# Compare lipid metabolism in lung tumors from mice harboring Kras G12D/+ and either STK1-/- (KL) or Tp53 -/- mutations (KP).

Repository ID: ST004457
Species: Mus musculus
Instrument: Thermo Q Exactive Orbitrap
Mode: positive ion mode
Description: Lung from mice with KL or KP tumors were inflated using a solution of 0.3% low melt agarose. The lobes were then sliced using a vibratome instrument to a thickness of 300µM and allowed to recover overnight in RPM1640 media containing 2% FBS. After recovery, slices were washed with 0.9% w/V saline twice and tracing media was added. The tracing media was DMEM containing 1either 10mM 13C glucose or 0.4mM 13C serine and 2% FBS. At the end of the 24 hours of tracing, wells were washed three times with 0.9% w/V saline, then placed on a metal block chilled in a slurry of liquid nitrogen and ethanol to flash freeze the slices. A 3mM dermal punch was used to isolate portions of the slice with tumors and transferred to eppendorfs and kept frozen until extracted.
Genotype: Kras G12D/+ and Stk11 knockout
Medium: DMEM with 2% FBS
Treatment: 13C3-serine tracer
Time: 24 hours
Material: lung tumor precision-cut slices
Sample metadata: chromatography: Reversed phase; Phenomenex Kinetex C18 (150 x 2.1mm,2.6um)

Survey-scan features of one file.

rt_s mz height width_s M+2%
890 929.779 8.1e5 16 -
890 755.602 6.0e5 6 -
890 925.795 4.4e6 19 -
890 667.606 1.0e6 14 -
891 553.510 6.5e5 28 -
891 805.727 6.2e5 7 -
891 905.756 5.9e6 25 -
891 677.663 3.1e6 6 -
891 600.608 7.3e5 4 -
891 1024.824 6.5e5 36 -
892 678.667 5.8e6 6 10
892 927.741 4.7e6 24 -
892 676.660 3.1e6 6 -
892 999.821 2.3e6 18 -
892 952.762 1.3e6 13 -
892 663.648 1.1e6 5 -
892 970.770 6.9e5 27 -
892 1783.479 6.2e5 23 -
892 984.750 1.3e6 20 -
892 1702.496 1.2e6 19 -
892 798.712 1.1e6 23 -
892 851.717 9.6e5 16 -
892 685.538 9.1e5 6 -
892 948.729 8.3e5 17 -
892 936.750 8.2e5 20 -
893 880.748 8.6e5 12 -
893 1780.541 6.3e5 17 -
893 1778.522 6.2e5 9 -
893 833.706 5.9e5 17 -
893 828.683 5.7e5 10 -
893 927.784 2.4e6 17 -
893 1776.511 1.1e6 13 -
893 624.507 7.4e5 19 -
893 620.634 6.5e5 8 -
893 876.672 5.6e5 8 -
894 840.728 1.3e6 6 -
894 908.769 8.1e5 18 -
894 1784.491 6.7e5 14 -
894 960.837 6.5e5 20 -
894 624.593 2.7e6 9 13
894 551.540 6.6e5 7 -
895 980.278 2.2e6 7 65
895 939.795 1.8e6 18 -
895 876.732 1.6e6 28 -
895 1777.516 7.5e5 9 -
895 858.695 7.1e5 10 -
896 926.781 3.3e6 17 -
896 692.619 1.6e6 9 -
896 1780.464 8.8e5 10 -
897 938.792 2.5e6 18 -
897 879.746 1.6e6 15 -
897 907.763 1.4e6 19 -
897 1701.492 1.3e6 16 -
897 1782.473 7.5e5 17 -
897 988.926 6.3e5 21 -
897 960.750 1.7e6 17 -
897 623.503 1.6e6 17 -
898 860.677 3.7e6 6 23
898 552.507 2.0e6 30 -
898 812.544 9.9e5 56 -
898 968.827 6.1e5 8 -
899 730.598 3.7e6 6 15
899 1440.992 1.6e6 7 35
899 1781.467 1.0e6 14 -
899 1775.508 9.5e5 9 -
899 799.716 7.4e5 25 -
899 1423.965 1.2e6 7 -
899 1706.448 9.4e5 23 -
899 693.622 7.8e5 8 -
899 782.686 6.2e5 13 -
900 921.732 1.1e6 22 -
900 911.824 9.4e5 35 -
900 806.687 9.3e5 8 -
900 1000.761 9.0e5 12 -
900 573.488 8.7e5 9 -
900 930.812 6.9e5 15 -
900 831.703 6.3e5 12 -
900 638.645 4.7e6 6 -
900 639.648 3.9e6 6 -
900 924.730 1.2e6 12 -
900 766.634 7.9e5 7 -
900 984.802 7.5e5 14 -
900 600.608 6.5e5 5 -
901 675.611 2.8e6 7 -
901 850.714 1.6e6 15 -
901 679.564 7.2e5 6 -
901 1445.948 6.8e5 8 -
901 668.582 6.5e5 12 -
901 1010.764 5.6e5 26 -
901 551.503 5.5e6 29 -
901 658.585 1.6e6 6 -
901 791.749 8.3e5 19 -
901 721.591 6.5e5 18 -
902 742.598 8.5e5 7 -
902 859.795 1.3e6 16 -
902 874.713 6.0e5 13 -
903 976.833 3.6e6 38 -
903 550.491 1.8e6 34 -
903 880.760 1.4e6 15 -
903 831.732 1.2e6 7 48
903 836.771 6.9e5 11 -
903 994.770 5.6e5 10 -
903 1628.480 1.4e6 9 -
903 830.700 1.2e6 10 -
903 754.728 5.7e5 15 -
904 935.789 3.0e6 46 -
904 832.775 2.2e6 25 -
904 910.821 1.4e6 21 -
904 785.630 7.5e5 6 -
904 813.731 7.5e5 5 -
904 1633.436 7.4e5 10 -
904 792.752 6.5e5 11 -
904 916.833 5.9e5 8 -
904 706.598 2.8e6 7 -
904 780.750 7.0e5 30 -
905 1629.483 9.1e5 7 -
905 665.663 6.8e5 6 -
905 666.667 1.0e6 4 -
905 509.493 6.1e5 19 -
906 535.509 1.3e6 28 -
906 1551.364 1.2e6 8 -
906 664.660 7.0e5 5 -
906 707.602 1.6e6 7 -
906 817.716 8.8e5 5 -
907 1530.386 1.0e6 7 -
907 1529.381 6.6e5 9 -
907 616.630 9.2e5 7 -
908 1477.348 2.1e6 8 86
908 1552.368 1.5e6 7 94
908 1531.395 1.8e6 8 71
909 1322.264 6.4e6 6 83
909 709.693 2.6e6 7 26
909 689.604 9.2e5 7 -
910 1455.367 8.9e5 7 87
910 1539.392 7.6e5 8 -
910 614.623 3.1e6 7 -
911 1024.760 9.4e5 6 -
911 790.560 8.8e5 3 -
911 637.651 6.5e5 9 -
911 608.634 5.5e6 6 9
911 557.533 3.4e6 6 -
911 688.600 1.7e6 8 -
911 832.702 8.0e5 8 -
912 1515.403 6.7e5 6 59
912 969.731 7.4e5 19 -
912 1537.384 6.5e5 8 -
913 817.715 6.7e5 6 -
913 906.718 6.6e5 8 -
914 658.650 4.8e6 7 34
914 1467.007 1.9e6 7 -
915 583.566 3.8e6 6 -
915 565.556 3.4e6 6 11
915 599.504 2.6e6 8 -
915 950.745 1.6e6 31 -
915 1449.981 1.3e6 8 -
915 904.776 1.2e6 12 -
915 964.870 5.6e5 22 -
915 830.664 3.4e6 7 26
915 847.699 3.1e6 12 -
915 718.634 2.1e6 8 -
915 620.634 1.1e6 8 -
915 1471.963 8.2e5 7 79
915 909.810 7.7e5 17 -
915 539.531 6.5e5 17 -
916 904.745 4.6e6 18 -
916 603.535 1.4e6 21 -
916 913.804 7.4e5 15 -
916 654.618 9.5e5 14 -
916 598.577 8.8e5 7 -
917 846.695 5.9e6 12 -
917 974.745 1.3e6 15 -
917 1350.373 1.2e6 10 -
917 1450.985 1.1e6 8 -
917 920.772 8.7e5 8 -
917 1351.374 1.7e6 11 85
917 861.810 1.3e6 23 -
917 928.798 8.2e5 11 -
917 953.779 6.9e5 13 -
918 538.528 3.2e6 24 -
918 981.868 2.5e6 24 -
918 897.732 1.2e6 15 -
918 817.713 5.7e5 7 -
918 978.849 4.3e6 27 -
918 865.765 3.7e6 17 -
918 919.716 1.7e6 18 28
918 659.598 1.5e6 7 -
918 694.598 1.5e6 7 -
918 674.608 1.0e6 16 -
918 811.759 7.6e5 17 -
919 932.808 1.7e6 18 -
919 903.720 1.4e6 16 -
919 920.311 1.3e6 6 -
919 609.524 1.3e6 17 -
919 922.311 8.3e5 6 -
920 881.758 5.6e6 18 -
920 879.811 4.6e6 18 -
920 866.768 2.4e6 16 -
920 960.803 1.6e6 21 -
920 934.823 1.1e6 17 -
920 921.312 1.1e6 6 -
920 952.777 9.6e5 14 -
920 940.808 8.4e5 12 -
920 929.800 6.4e5 10 -
921 778.744 3.6e6 34 -
921 810.755 1.5e6 18 -
921 906.777 9.9e5 14 -
921 865.805 8.3e5 18 -
921 610.528 6.7e5 18 -
922 979.852 3.2e6 24 -
922 908.806 8.8e5 28 -
922 701.685 5.9e5 14 -
922 699.678 3.5e6 15 -
922 860.806 2.0e6 23 -
922 909.788 1.6e6 24 -
922 880.814 8.2e5 16 -
922 906.813 6.3e5 12 -
922 604.538 6.0e5 18 -
923 1005.868 2.0e6 26 -
923 907.843 1.7e6 34 -
923 929.765 1.4e6 14 -
923 808.703 1.0e6 9 -
923 857.685 9.5e5 9 -
923 864.802 1.2e6 21 -
923 959.804 7.3e5 18 -
923 935.826 6.9e5 20 -
924 647.559 1.3e6 6 -
924 700.681 2.0e6 13 -
924 928.762 1.7e6 8 -
925 852.729 4.2e6 8 -
925 658.589 1.2e6 7 -
925 786.415 1.1e6 6 -
925 879.765 1.1e6 13 -
925 749.700 7.8e5 17 -
925 933.715 6.8e5 10 -
925 890.763 5.9e5 26 -
927 878.761 1.3e6 14 -
927 873.717 5.7e6 10 -
927 829.747 2.1e6 15 -
927 605.549 1.8e6 8 -
928 902.746 2.3e6 19 -
928 627.535 1.4e6 26 -
928 933.810 1.2e6 21 -
928 609.582 9.5e5 6 -
928 591.571 6.6e5 9 -
928 675.609 7.7e5 27 -
929 855.731 1.1e6 16 -
929 988.779 6.3e5 5 -
930 828.745 3.1e6 17 -
930 697.589 2.4e6 20 -
930 890.793 7.3e5 15 -
930 801.697 7.7e5 7 -
930 646.650 5.8e5 6 -
931 659.597 1.6e6 7 -
931 748.696 1.6e6 16 -
931 957.860 6.5e5 22 -
931 915.741 5.8e5 25 -
931 676.624 4.2e6 7 14
931 900.729 2.2e6 9 -
931 858.720 1.3e6 9 -
931 936.750 1.2e6 15 -
931 1485.404 1.1e6 6 -
931 625.519 1.1e6 21 -
931 1557.408 6.5e5 9 -
932 637.659 2.3e6 7 -
933 675.645 3.0e6 7 -
933 695.644 8.8e5 15 -
933 633.582 8.7e5 12 -
933 674.642 3.3e6 7 -
933 1328.303 1.3e6 5 -
933 1529.379 1.1e6 4 -
933 1558.414 9.0e5 5 -
933 1506.382 7.5e5 7 -
933 1484.401 7.1e5 6 -
934 676.648 6.4e6 7 10
934 636.656 5.4e6 8 -
934 1308.327 3.6e6 5 21
934 1509.403 3.3e6 7 41
934 1306.320 2.7e6 5 -
934 1531.386 2.5e6 6 35
934 1507.391 1.7e6 7 -
934 1559.419 1.6e6 8 48
934 1305.316 9.5e5 5 -
934 713.715 7.6e5 8 -
934 1304.312 6.4e5 4 -
934 756.614 3.2e6 6 18
934 1581.401 8.7e5 7 -
934 1426.984 7.0e5 6 -
934 1445.014 6.0e5 6 -
934 1009.899 5.8e5 16 -
935 994.736 5.9e5 6 -
935 890.852 5.8e5 10 -
935 845.747 1.3e6 9 -
935 668.618 1.1e6 12 -
935 696.686 6.7e5 10 -
935 573.488 5.6e5 7 -
936 954.760 1.9e6 37 -
936 946.727 1.5e6 12 -
936 1425.980 8.8e5 10 -
936 889.761 6.0e5 4 -
936 977.760 4.0e6 35 21
936 744.657 2.0e6 16 -
936 960.749 1.6e6 20 -
936 944.754 1.2e6 15 -
936 712.588 6.2e5 6 -
937 894.703 4.4e6 22 -
937 847.755 1.2e6 10 -
937 1443.007 9.8e5 7 -
937 944.826 9.0e5 13 -
937 987.768 6.7e5 10 -
937 952.760 4.0e6 16 -
937 880.759 1.2e6 14 -
937 876.730 7.9e5 5 -
937 947.728 7.7e5 10 -
937 946.769 7.2e5 10 -
937 993.731 6.8e5 23 -
937 628.538 6.7e5 24 -
937 843.708 6.6e5 10 -
937 531.462 6.1e5 3 -
938 846.752 1.0e6 12 -
938 883.700 7.7e5 13 -
939 680.682 5.3e6 7 14
939 679.679 2.7e6 7 -
939 915.795 1.8e6 17 -
939 861.738 9.4e5 8 -
939 1782.478 9.3e5 15 -
939 908.735 9.2e5 8 -
940 626.608 1.4e6 10 -
940 1732.463 1.2e6 14 93
940 592.574 5.6e5 12 -
941 902.781 4.0e6 19 17
941 953.759 3.7e6 39 -
941 678.676 2.9e6 6 -
941 600.507 1.3e6 24 -
941 945.721 1.3e6 3 -
941 609.582 1.0e6 10 -
941 881.761 7.1e5 5 -
941 957.715 6.5e5 18 -
941 884.702 6.0e5 8 -
941 646.649 3.8e6 6 -
941 914.793 2.5e6 19 -
941 1000.760 2.4e6 9 -
941 916.796 1.1e6 15 -
941 836.735 1.1e6 23 -
941 1783.482 1.1e6 17 -
941 962.764 9.4e5 19 -
941 730.649 6.6e5 17 -
941 747.607 5.8e5 22 -
942 1054.296 2.7e6 6 80
942 855.744 1.5e6 15 53
942 953.799 9.2e5 21 -
942 945.831 6.0e5 10 -
942 664.660 5.2e6 6 21
942 703.575 5.7e5 15 -
943 647.653 2.2e6 6 -
943 591.571 1.1e6 9 -
944 1001.762 2.1e6 16 -
944 1727.507 1.8e6 12 79
944 1777.524 1.1e6 7 81
944 930.757 1.1e6 10 -
944 728.634 1.1e6 6 -
945 622.650 9.4e5 6 -
945 937.841 6.1e5 6 -
945 929.747 3.0e6 21 -
945 964.807 1.5e6 9 -
945 963.768 7.0e5 9 -
946 943.714 3.5e6 27 -
946 926.745 2.7e6 24 -
946 1704.511 2.1e6 21 -
946 700.624 1.5e6 5 -
946 933.715 9.8e5 13 -
946 1735.473 6.2e5 13 -
946 746.608 6.2e5 9 -
947 931.775 2.2e6 40 -
947 732.613 2.1e6 7 17
947 970.769 7.6e5 9 -
947 931.700 6.0e5 19 -
947 953.836 4.2e6 34 -
947 933.788 1.9e6 22 -
947 768.650 1.0e6 8 -
948 1709.467 1.5e6 19 -
948 952.795 1.3e6 19 -
949 965.811 1.1e6 10 -
949 884.735 7.3e5 15 -
949 1760.489 5.6e5 28 -
949 884.770 8.2e5 5 -
949 1753.523 7.5e5 12 -
949 934.718 5.9e5 7 -
950 1703.507 1.7e6 9 -
950 1705.514 1.2e6 21 -
950 812.735 9.8e5 10 -
950 799.681 9.0e5 6 -
950 862.750 1.5e6 14 -
950 961.806 1.1e6 21 -
950 892.778 9.2e5 12 -
950 906.777 8.5e5 7 -
950 750.713 5.7e5 14 -
950 839.554 5.7e5 16 -
951 814.671 4.2e6 6 21
951 780.744 7.4e5 11 -
951 1474.982 7.1e5 6 -
